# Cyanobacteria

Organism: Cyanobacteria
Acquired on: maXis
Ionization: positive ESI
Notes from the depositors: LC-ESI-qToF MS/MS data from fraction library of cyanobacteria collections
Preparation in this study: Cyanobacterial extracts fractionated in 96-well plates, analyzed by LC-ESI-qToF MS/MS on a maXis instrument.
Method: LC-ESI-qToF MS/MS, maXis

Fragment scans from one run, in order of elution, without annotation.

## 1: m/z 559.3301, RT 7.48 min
strong (>30%): 480.350 479.350
medium (5-30%): 559.331 557.393 541.316 481.355 397.191 231.116
weak (<5%): 280.101 174.032

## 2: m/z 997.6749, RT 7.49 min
strong (>30%): 997.674 547.335 541.321 479.349
medium (5-30%): 609.302 559.328 542.321 524.308 523.310 373.201

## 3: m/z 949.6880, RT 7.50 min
strong (>30%): 495.337 493.328 479.349
medium (5-30%): 496.353 494.331 492.322 491.314 481.352 480.354 479.485

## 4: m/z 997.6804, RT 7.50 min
strong (>30%): 997.681 547.335 542.322 541.319 523.313 479.346
medium (5-30%): 615.329 609.303 559.337 480.348

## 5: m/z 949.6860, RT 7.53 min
strong (>30%): 494.331 493.329 480.355 479.349
medium (5-30%): 949.683 511.334 495.339 492.329 477.817 383.300

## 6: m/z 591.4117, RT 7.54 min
strong (>30%): 479.349
medium (5-30%): 480.353 479.420 473.247 352.197 305.140 145.058 136.059 135.053 133.067

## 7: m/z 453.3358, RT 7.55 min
strong (>30%): 453.338
medium (5-30%): 439.352 437.346 231.176 199.153 175.110 161.132 147.116 145.104 133.090

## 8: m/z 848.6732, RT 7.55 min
strong (>30%): 392.312 262.178
medium (5-30%): 394.328 393.315 383.293 374.303 263.180 250.180 221.174 159.081

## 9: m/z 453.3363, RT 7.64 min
strong (>30%): 453.337
weak (<5%): 437.335 415.304 371.182 255.202 163.163 147.117 145.104 141.092 138.141

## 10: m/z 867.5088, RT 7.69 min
strong (>30%): 867.511
medium (5-30%): 796.483 479.347 455.249 413.259 409.306 409.279 408.310 374.306 307.383

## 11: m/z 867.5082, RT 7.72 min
strong (>30%): 867.508
medium (5-30%): 813.387 683.406 682.402 480.361 408.304 239.228
weak (<5%): 226.959 132.989 58.981

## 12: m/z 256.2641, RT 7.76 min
strong (>30%): 256.265
weak (<5%): 254.254 189.166 187.996 173.007 130.122 121.068 116.116 113.058 102.091
